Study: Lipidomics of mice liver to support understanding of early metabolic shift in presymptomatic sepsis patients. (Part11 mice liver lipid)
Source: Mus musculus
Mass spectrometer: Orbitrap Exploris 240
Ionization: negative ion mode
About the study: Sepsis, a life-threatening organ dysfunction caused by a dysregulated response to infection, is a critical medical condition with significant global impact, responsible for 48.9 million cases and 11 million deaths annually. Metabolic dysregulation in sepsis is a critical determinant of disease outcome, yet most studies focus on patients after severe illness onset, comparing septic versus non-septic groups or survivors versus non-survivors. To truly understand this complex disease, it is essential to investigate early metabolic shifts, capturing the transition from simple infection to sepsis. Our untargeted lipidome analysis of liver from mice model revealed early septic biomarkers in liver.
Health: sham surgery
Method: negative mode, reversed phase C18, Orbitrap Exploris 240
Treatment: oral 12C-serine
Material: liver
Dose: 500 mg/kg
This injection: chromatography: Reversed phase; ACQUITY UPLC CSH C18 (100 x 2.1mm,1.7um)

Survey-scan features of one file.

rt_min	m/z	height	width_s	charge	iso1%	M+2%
13.60	857.675	1.4e7	5	1	55	16
13.60	925.662	2.7e6	5	1	65	19
13.60	203.087	9.8e5	5	-	-	-
13.61	1173.290	6.0e7	3	1	116	-
13.61	223.028	2.3e7	3	-	-	-
13.61	239.060	2.0e7	3	-	-	-
13.61	313.078	1.1e7	3	-	-	-
13.61	1165.260	7.2e6	4	1	77	61
13.61	1243.257	6.8e6	5	1	113	102
13.61	1163.263	5.7e6	4	1	98	-
13.61	202.079	4.0e6	5	1	13	-
13.61	1191.282	3.5e6	4	1	77	57
13.61	224.027	3.0e6	3	1	8	-
13.61	297.047	2.9e6	3	1	21	-
13.61	314.078	2.7e6	3	-	-	-
13.61	1190.280	2.7e6	5	-	-	-
13.61	1241.277	2.5e6	5	1	111	-
13.61	240.059	2.3e6	3	1	12	-
13.61	241.056	2.1e6	3	-	-	-
13.61	225.025	2.0e6	3	-	-	-
13.61	315.075	1.5e6	3	-	-	-
13.61	387.097	1.3e6	4	1	34	-
13.61	993.649	1.2e6	4	1	55	17
13.61	847.645	1.0e6	5	1	48	37
13.61	1199.287	1.0e6	3	1	114	105
13.61	1086.129	9.4e5	5	1	90	59
13.63	831.659	6.5e6	5	1	48	15
13.63	743.139	3.7e6	3	1	67	58
13.63	1175.183	1.4e6	9	1	117	-
13.63	899.646	1.3e6	5	1	61	18
13.63	1085.127	8.0e5	5	-	-	-
13.64	1115.212	5.8e6	7	1	106	108
13.64	815.178	4.0e6	3	1	73	55
13.64	1026.163	3.6e6	8	1	95	60
13.64	1025.162	3.4e6	8	-	-	-
13.65	1229.206	1.2e6	5	1	108	93
13.65	1153.187	7.9e5	5	1	78	67
13.76	815.178	6.3e6	4	1	77	64
13.76	593.122	4.1e6	4	1	50	38
13.76	905.228	3.4e6	4	1	86	74
13.76	1019.221	2.7e6	5	1	96	76
13.76	943.203	2.4e6	5	1	63	41
13.76	941.205	2.0e6	5	1	90	-
13.76	743.139	1.9e6	5	1	64	56
13.76	639.128	1.7e6	4	-	-	-
13.76	968.225	1.2e6	5	1	84	69
13.76	640.128	1.2e6	4	-	-	-
13.76	641.126	7.9e5	4	1	42	16
13.77	1218.135	1.3e6	5	1	97	72
13.77	1217.134	1.0e6	5	-	-	-
13.80	654.560	1.9e6	5	-	-	-
13.82	664.588	3.7e6	5	1	46	12
13.82	655.563	1.3e6	4	1	55	22
13.82	638.573	1.2e6	4	1	46	10
13.84	965.195	2.7e6	3	-	-	-
13.84	966.196	2.7e6	3	1	91	49
13.84	854.672	1.5e6	4	1	51	19
13.84	1056.246	1.1e6	3	1	102	-
13.84	1235.144	8.8e5	4	1	121	-
13.84	1169.237	8.7e5	3	1	96	92
13.84	875.145	7.9e5	3	-	-	-
13.84	876.145	7.3e5	3	1	79	48
13.86	828.656	1.2e6	4	1	44	15
13.88	707.594	1.6e6	3	1	48	13
13.88	758.591	9.0e5	3	1	58	-
13.89	690.604	5.7e6	5	1	48	13
13.89	680.575	2.6e6	4	1	70	43
13.91	664.588	2.7e6	4	1	49	14
13.91	654.559	9.6e5	5	-	-	-
13.91	1171.237	9.1e5	5	-	-	-
13.92	1247.309	3.8e7	3	1	118	-
13.92	313.078	8.6e6	3	1	22	13
13.92	1239.279	6.5e6	3	1	77	70
13.92	743.138	5.6e6	4	-	-	-
13.92	965.195	4.7e6	4	1	96	88
13.92	744.139	4.7e6	4	1	75	32
13.92	1317.277	4.6e6	5	1	108	100
13.92	1055.245	4.3e6	3	1	96	97
13.92	202.079	4.0e6	3	1	10	-
13.92	875.145	1.2e6	4	1	71	74
13.92	241.056	8.5e5	3	-	-	-
13.94	223.028	1.3e7	3	-	-	-
13.94	239.060	8.9e6	3	-	-	-
13.94	1237.280	4.5e6	3	1	102	-
13.94	1025.161	3.5e6	4	1	101	95
13.94	1264.297	2.7e6	4	1	105	109
13.94	297.047	2.2e6	3	-	-	-
13.94	224.027	1.6e6	3	-	-	-
13.94	845.675	1.6e6	4	1	39	16
13.94	1315.294	1.5e6	4	1	119	-
13.94	567.088	1.4e6	3	-	-	-
13.94	225.025	1.2e6	3	-	-	-
13.94	387.097	1.1e6	3	1	23	14
13.94	240.058	1.1e6	3	-	-	-
13.94	203.087	9.2e5	3	-	-	-
13.94	568.089	9.0e5	3	1	57	-
13.94	1097.204	8.0e5	3	1	76	92
13.95	1115.212	6.8e6	5	1	110	107
13.96	1160.166	7.1e5	9	-	-	-
13.98	1183.268	8.9e5	3	1	104	99
